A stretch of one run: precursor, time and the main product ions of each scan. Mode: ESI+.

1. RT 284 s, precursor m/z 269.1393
VS (50-100%): 269.136
M (5-20%): 229.213, 151.110, 209.118, 267.154, 113.100, 162.839, 233.240, 107.087, 137.130, 158.960, 209.996, 265.059, 137.095, 163.075, 228.103, 147.123
W (0-5%): 132.966, 165.138, 183.105, 267.056, 135.126, 167.072, 247.224, 253.207, 145.068, 169.048, 267.196

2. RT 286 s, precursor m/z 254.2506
VS (50-100%): 254.249
M (5-20%): 163.072, 139.112, 236.233, 224.236, 219.216, 224.083, 135.126, 181.101, 235.126, 125.136, 177.123, 194.076, 225.242, 115.004, 151.151, 149.134, 195.174, 239.098, 156.172, 105.031, 107.093, 231.031, 121.103, 149.010, 229.053, 237.011, 238.225, 252.116, 147.118, 185.153, 195.135, 237.222, 240.169, 125.096

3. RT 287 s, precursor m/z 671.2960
VS (50-100%): 671.287
M (5-20%): 155.074, 669.281, 355.250
W (0-5%): 651.312, 315.126, 143.082, 663.637, 622.730, 211.162, 286.067, 594.893, 667.327, 344.128, 211.136, 227.129, 350.200, 623.330, 117.069, 175.033, 280.145, 343.221, 374.308, 625.089, 635.261, 650.320, 127.110, 367.213, 509.115, 510.303, 513.684, 174.077, 245.277, 294.179, 326.161, 359.168

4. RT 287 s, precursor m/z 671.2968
VS (50-100%): 671.288
M (5-20%): 669.268, 651.321
W (0-5%): 606.855, 365.135, 650.335, 667.279, 152.045, 500.702, 132.113, 153.000, 347.144, 615.413, 206.030, 249.163, 337.097, 367.240, 456.789, 491.279, 652.309, 304.121, 321.136, 322.213, 636.651, 133.104, 183.100, 185.126, 337.243, 339.210, 571.234, 163.076, 175.112, 311.215, 325.150, 387.009, 397.242

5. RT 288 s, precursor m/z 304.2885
VS (50-100%): 122.080, 187.135
S (20-50%): 256.259, 289.185, 188.120, 165.803, 201.122, 144.095, 153.096, 180.983, 212.096, 285.170, 211.194, 267.193, 284.274, 181.122, 242.244, 289.275, 302.268, 107.091, 119.087, 123.082, 155.103, 197.096, 267.157
M (5-20%): 302.180

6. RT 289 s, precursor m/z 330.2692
VS (50-100%): 149.060
S (20-50%): 293.206
M (5-20%): 105.031, 150.063, 330.265, 295.226, 311.187, 143.108, 183.030, 113.072, 158.129, 312.286, 151.115, 294.237, 298.203, 310.661, 268.273, 314.225, 206.107, 243.053, 284.046, 104.070, 106.032, 119.061, 121.101, 123.089, 233.228, 165.090, 225.041, 237.082, 255.169, 286.283, 314.154, 328.179, 308.912, 313.188

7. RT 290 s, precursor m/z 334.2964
VS (50-100%): 334.295, 149.059
S (20-50%): 316.281, 105.034
M (5-20%): 317.290, 332.310, 150.061, 106.036, 137.058, 169.063, 243.186, 251.151, 279.148, 207.135, 299.275, 103.058, 105.017, 165.057, 239.236, 121.029, 161.138, 198.111, 139.112, 151.063, 151.104, 167.076, 219.206, 289.089, 298.277, 105.071, 111.982, 182.828, 184.148, 201.114, 207.214, 141.108

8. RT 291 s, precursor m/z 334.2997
VS (50-100%): 334.295, 316.284
S (20-50%): 149.059
M (5-20%): 150.064, 317.289, 298.273, 105.034, 280.260
W (0-5%): 251.240, 299.276, 262.250, 250.147, 223.092, 307.152, 173.139, 319.225, 123.078, 256.271, 151.051, 289.163, 308.073, 106.039, 139.053, 145.096, 207.168, 225.180, 316.092, 324.147, 332.316, 253.188, 111.075, 225.235, 282.270, 314.059, 314.137, 315.125

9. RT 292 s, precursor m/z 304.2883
VS (50-100%): 304.284
S (20-50%): 268.263, 286.275
M (5-20%): 269.267, 287.276, 238.257
W (0-5%): 226.251, 109.102, 288.286, 252.239, 93.086, 97.066, 105.072, 257.268, 217.197, 271.229, 113.098, 205.899, 193.077, 207.210, 212.215, 267.192, 125.143, 126.104, 222.116, 235.215, 239.123, 243.167, 252.205, 269.219, 143.952, 251.238, 256.259, 145.828, 236.198, 251.202

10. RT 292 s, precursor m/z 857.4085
VS (50-100%): 377.071, 243.051
S (20-50%): 395.083
M (5-20%): 378.071, 127.038, 225.056, 339.221, 558.140, 283.263, 221.115, 251.039, 359.069, 539.138, 145.049, 99.003, 184.116, 284.270, 322.217, 540.126, 233.031, 285.073, 316.278, 387.101, 602.245, 792.263, 132.108, 151.051, 279.060, 301.272, 317.292, 399.258, 820.272, 108.051, 213.114, 228.064, 251.072

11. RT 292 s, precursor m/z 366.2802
VS (50-100%): 156.076, 110.071
S (20-50%): 157.076, 320.268
M (5-20%): 93.043, 243.095, 348.262, 157.095, 230.078, 364.214, 217.165, 279.158, 324.175, 111.074, 248.132, 283.086, 264.140, 325.200, 333.148, 121.040, 130.136, 193.066, 266.248, 346.219, 264.955, 305.135, 319.165, 327.269, 329.283, 171.112, 165.054, 170.130, 320.349

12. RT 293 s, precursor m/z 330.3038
VS (50-100%): 294.278
S (20-50%): 149.059, 264.268
M (5-20%): 295.283, 105.033, 312.291, 200.046, 109.103, 279.234, 277.251, 191.036, 262.250, 279.043, 228.234, 265.271, 296.273, 292.266, 261.028, 276.271, 150.062
W (0-5%): 108.088, 189.973, 282.276, 135.087, 297.212, 207.179, 275.120, 95.086, 170.847, 185.113, 205.196, 93.070, 265.217, 96.085, 215.058, 277.185

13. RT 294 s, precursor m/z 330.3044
VS (50-100%): 294.279
S (20-50%): 149.060, 295.282
M (5-20%): 264.266, 312.289, 200.044, 191.039, 105.033
W (0-5%): 313.296, 262.247, 277.251, 109.100, 228.229, 295.225, 150.063, 311.148, 110.974, 265.270, 282.280, 135.115, 321.056, 211.203, 296.283, 97.971, 252.274, 279.128, 278.254, 146.023, 251.136, 292.259, 323.234, 175.120, 255.102

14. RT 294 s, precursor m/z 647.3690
VS (50-100%): 647.359
S (20-50%): 337.104, 485.305
M (5-20%): 331.304, 284.266, 486.313, 365.107, 330.299, 544.054, 161.002, 185.051, 274.105, 557.831, 224.121, 119.083, 365.254, 550.314, 555.387, 184.075, 256.155, 353.232, 542.223, 185.129, 294.287, 372.698, 286.266, 291.189, 487.289, 644.399, 149.059, 194.095, 295.227, 318.143, 323.177, 325.236, 338.111

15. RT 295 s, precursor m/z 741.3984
VS (50-100%): 261.061
S (20-50%): 405.102, 423.113, 441.122
M (5-20%): 279.071, 283.262, 442.124, 135.029, 243.045, 145.051, 127.039, 262.066, 284.259, 219.139, 263.066, 387.100, 424.113
W (0-5%): 167.089, 109.028, 413.242, 406.102, 739.379, 425.131, 738.473, 209.081, 285.157, 591.789, 299.117, 402.232, 128.045, 290.046, 305.187, 489.267, 604.818, 163.060, 201.009

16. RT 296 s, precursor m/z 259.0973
VS (50-100%): 103.075, 257.246, 259.097, 137.095, 213.062, 175.096, 124.124, 95.084, 123.080
S (20-50%): 148.845, 211.207, 236.079, 237.113, 243.226, 139.107, 163.080, 201.125, 218.089

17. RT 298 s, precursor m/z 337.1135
VS (50-100%): 335.228, 335.168, 139.048
S (20-50%): 268.175, 320.181, 105.036, 116.069, 317.157, 296.184, 219.964, 237.229, 264.929, 299.207, 302.161, 129.027, 201.052, 283.182, 287.145, 315.146, 317.211, 321.168, 333.162, 217.156, 283.149, 319.190

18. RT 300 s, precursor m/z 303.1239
VS (50-100%): 303.121
S (20-50%): 287.201, 301.143
M (5-20%): 209.184, 179.110, 278.730, 301.101, 191.189, 132.026, 111.119, 93.072, 143.108, 205.195, 245.143, 285.056, 153.086, 266.154, 149.061, 157.015, 232.106, 287.283, 261.111

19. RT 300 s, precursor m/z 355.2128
VS (50-100%): 353.196, 242.123, 155.983, 353.273, 296.218, 349.226, 135.080, 254.011, 159.075, 171.096, 285.170, 310.233, 340.218, 100.072, 124.991, 135.110, 150.133, 172.112, 239.135, 276.166, 299.232, 326.650, 147.046, 211.090

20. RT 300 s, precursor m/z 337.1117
VS (50-100%): 335.219, 335.183, 225.229, 107.086, 111.083, 179.030, 194.134, 293.178, 196.092, 215.122, 277.132, 284.160, 295.186, 227.203, 303.234, 311.188
S (20-50%): 111.045, 117.067, 138.967, 172.117, 193.160, 278.152, 301.222

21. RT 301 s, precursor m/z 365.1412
VS (50-100%): 348.251
S (20-50%): 349.260
M (5-20%): 347.220, 363.176, 147.118, 363.219, 243.093, 288.146, 321.210, 147.154, 281.198, 153.113, 155.090, 177.091, 224.123, 210.111, 212.131, 143.082, 190.096, 205.075, 207.142, 217.194, 339.250, 91.035, 106.040, 141.179, 162.127, 188.139, 192.139, 253.213, 267.173, 279.181, 336.119, 363.144, 180.139, 207.096

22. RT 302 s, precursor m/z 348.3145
VS (50-100%): 348.310, 330.299
M (5-20%): 312.290, 331.307
W (0-5%): 294.279, 312.236, 295.231, 155.068, 333.198, 296.109, 323.141, 331.009, 272.057, 125.062, 242.222, 313.224, 327.132, 111.085, 113.129, 173.081, 255.143, 332.307, 346.174, 123.118, 149.097, 215.148, 264.266, 296.283, 303.016, 111.012, 122.081, 141.091, 226.080, 256.240, 280.132, 283.199

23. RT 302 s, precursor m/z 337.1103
VS (50-100%): 143.084, 335.217, 205.123, 311.194
S (20-50%): 142.982, 192.042, 229.173, 321.182, 156.092, 167.101, 319.225, 127.110, 179.076, 273.141, 317.199, 331.215, 143.054, 215.089, 223.089, 285.103, 314.055, 318.323, 319.161

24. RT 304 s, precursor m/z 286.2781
VS (50-100%): 268.263
M (5-20%): 238.251, 269.267, 167.058, 197.009, 102.087, 205.129, 284.294, 251.238, 117.050, 157.040, 226.972, 109.969, 111.114, 194.162, 216.184, 244.232, 262.894, 109.998, 147.046, 239.261, 271.186, 271.268, 203.140, 221.186, 239.159, 240.255, 250.256, 95.086
W (0-5%): 169.117

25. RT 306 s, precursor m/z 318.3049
VS (50-100%): 300.287
S (20-50%): 282.276
M (5-20%): 301.289, 149.057, 199.072, 283.283, 222.231, 316.321, 177.095, 267.824, 301.101, 296.170, 175.114, 201.001, 252.266, 254.260, 289.170, 133.060, 150.060, 222.139, 239.141, 97.097, 182.049, 284.280, 301.332, 105.035, 163.151, 229.182, 163.072, 244.133, 254.281, 265.255, 284.231, 121.103, 181.157, 253.279

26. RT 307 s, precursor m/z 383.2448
VS (50-100%): 383.240
S (20-50%): 381.263
M (5-20%): 227.179, 198.102, 229.101, 283.196, 193.083, 342.319, 366.140, 207.139, 106.077, 273.174, 143.087, 252.135, 363.257, 133.102, 146.042, 155.137, 201.153, 229.074, 230.850, 347.215, 381.139, 131.088, 134.104, 190.870, 312.194, 321.196, 358.077

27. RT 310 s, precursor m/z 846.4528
VS (50-100%): 415.212, 437.193
S (20-50%): 119.086, 416.216, 432.237, 135.080
M (5-20%): 438.195, 434.183, 281.138, 433.242, 107.085, 417.216
W (0-5%): 120.089, 295.122, 129.053, 418.219, 136.084, 108.092, 117.071

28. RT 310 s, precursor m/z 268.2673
VS (50-100%): 236.088, 227.083
S (20-50%): 245.093, 169.049, 107.084, 135.078, 91.056, 128.993, 156.045, 178.054, 206.104, 150.043, 161.063, 214.080, 193.163, 233.227, 135.114, 141.812, 167.140, 170.052, 195.144, 120.088, 153.096, 158.992, 98.979, 185.091, 254.093
M (5-20%): 110.974, 133.097, 160.047, 177.086, 180.043, 203.022, 211.061, 213.123, 238.253

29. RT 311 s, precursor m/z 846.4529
VS (50-100%): 437.193, 415.211, 119.085
S (20-50%): 416.212, 432.237, 135.080
M (5-20%): 417.216, 107.085, 281.137, 136.083, 438.200, 433.239, 120.089, 434.238
W (0-5%): 165.051, 418.217, 434.179, 147.115, 111.041, 807.997, 121.101, 236.962, 265.156, 555.162, 702.663, 129.054, 133.063, 373.024, 439.269, 527.334, 663.370, 824.547, 123.075, 199.119, 298.124, 394.062

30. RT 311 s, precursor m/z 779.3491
VS (50-100%): 437.192
S (20-50%): 438.197, 365.133
M (5-20%): 439.199, 393.198, 417.221, 323.066, 539.185, 146.068, 496.560, 361.237, 389.336, 725.409
W (0-5%): 457.091, 119.085, 120.087, 135.082, 167.948, 343.206, 368.098, 239.107, 263.168, 384.708, 445.131, 639.322, 225.083, 249.122, 320.982, 351.213, 365.181, 399.218, 433.230, 464.252, 613.126, 737.390, 145.101

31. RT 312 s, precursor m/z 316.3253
VS (50-100%): 149.060
S (20-50%): 105.034, 150.061, 279.231
M (5-20%): 195.105, 199.102, 262.198, 121.059, 300.150, 230.089, 106.085, 120.050, 177.096, 228.106, 108.092, 171.096, 148.079, 264.256, 245.234, 276.084, 111.079, 160.994, 191.151, 205.061, 235.014, 280.196

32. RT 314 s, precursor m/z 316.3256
VS (50-100%): 106.049, 149.060, 163.076
S (20-50%): 105.033, 281.209, 279.228
M (5-20%): 106.088, 282.213, 150.065, 123.118, 95.082, 223.208, 97.101, 298.232, 133.003, 107.051, 131.087, 149.008, 226.079, 153.128, 217.133, 107.089, 181.122, 299.232, 165.131, 214.079, 224.207, 261.225, 147.116, 243.203, 283.221, 297.232, 103.060, 165.013, 220.170, 125.091

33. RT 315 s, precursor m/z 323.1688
VS (50-100%): 321.109, 321.204
M (5-20%): 151.075, 285.282, 213.108, 197.054, 169.104, 207.097, 250.191, 308.290, 132.055, 160.089, 163.083, 171.057, 251.097, 281.176, 295.161
W (0-5%): 121.063, 155.110, 157.065, 175.149, 176.085, 193.160, 220.076, 259.030, 101.041, 115.056, 117.089, 241.088, 259.171, 265.250, 301.129, 142.083, 160.052, 160.997, 175.080

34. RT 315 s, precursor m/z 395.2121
VS (50-100%): 177.091
S (20-50%): 105.033, 273.167, 178.094
M (5-20%): 201.112, 377.193, 378.204, 202.105, 222.169, 241.107, 393.220
W (0-5%): 181.128, 195.099, 241.208, 125.098, 144.104, 177.056, 237.088, 274.177, 377.262, 114.972, 123.045, 275.176, 109.068, 149.059, 207.030, 209.115, 227.125, 329.149, 351.220, 111.042, 259.084, 348.201, 349.252, 375.240, 96.081

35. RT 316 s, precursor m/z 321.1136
VS (50-100%): 321.109
M (5-20%): 319.309
W (0-5%): 115.056, 177.099, 247.115, 191.090, 107.050, 297.139, 214.929, 215.034, 302.220, 303.106, 215.148, 319.108, 246.215, 99.043, 183.097, 279.228, 99.078, 263.165, 283.283, 301.218

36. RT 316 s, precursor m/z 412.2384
VS (50-100%): 177.090, 119.085
S (20-50%): 105.033, 273.173
M (5-20%): 381.094, 274.170, 201.112, 377.257, 281.135, 107.081, 339.206, 326.158, 362.670, 377.199, 104.060, 146.006, 233.143, 392.918, 396.320, 100.068, 110.075, 120.085, 163.014, 295.121, 103.054, 155.105, 245.075, 328.013, 329.315, 367.175, 195.080, 267.164, 341.257, 359.263, 395.188, 323.240

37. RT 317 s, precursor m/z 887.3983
VS (50-100%): 887.387
M (5-20%): 217.111, 248.066, 884.436, 841.454, 174.103, 508.963, 548.226, 437.291, 869.508, 212.111, 267.176, 341.212, 449.239, 557.624, 665.405, 714.365, 155.070, 184.153, 221.139, 251.094, 293.098, 313.978, 335.219, 426.794, 708.293, 768.868, 245.081, 307.114, 365.120, 447.256, 544.345, 658.682, 788.404, 885.429, 105.033

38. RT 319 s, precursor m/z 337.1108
VS (50-100%): 335.219
M (5-20%): 109.099, 206.079, 193.199, 208.013, 105.068, 266.105, 273.102, 199.049, 160.987, 164.148, 170.078, 277.178, 283.085, 311.180, 173.110, 195.072, 318.217, 328.212, 209.104, 277.967, 288.839, 297.112, 153.128, 160.130, 162.991, 199.173, 314.038, 321.200, 326.898

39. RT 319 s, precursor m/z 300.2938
VS (50-100%): 282.279
S (20-50%): 283.283
M (5-20%): 252.269, 264.266, 257.245, 258.248, 179.049
W (0-5%): 283.161, 281.218, 135.114, 157.123, 240.169, 110.976, 171.130, 239.233, 107.085, 121.101, 127.157, 253.279, 105.068, 163.080, 231.104, 240.243, 97.062, 201.927, 211.200, 265.270, 297.023, 298.316

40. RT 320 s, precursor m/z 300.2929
VS (50-100%): 282.279
M (5-20%): 283.282, 252.267
W (0-5%): 264.268, 257.246, 284.285, 184.204, 211.205, 253.271, 123.117

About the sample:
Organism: Homo sapiens
Instrument: maXis
This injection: material: skin swab
Dataset: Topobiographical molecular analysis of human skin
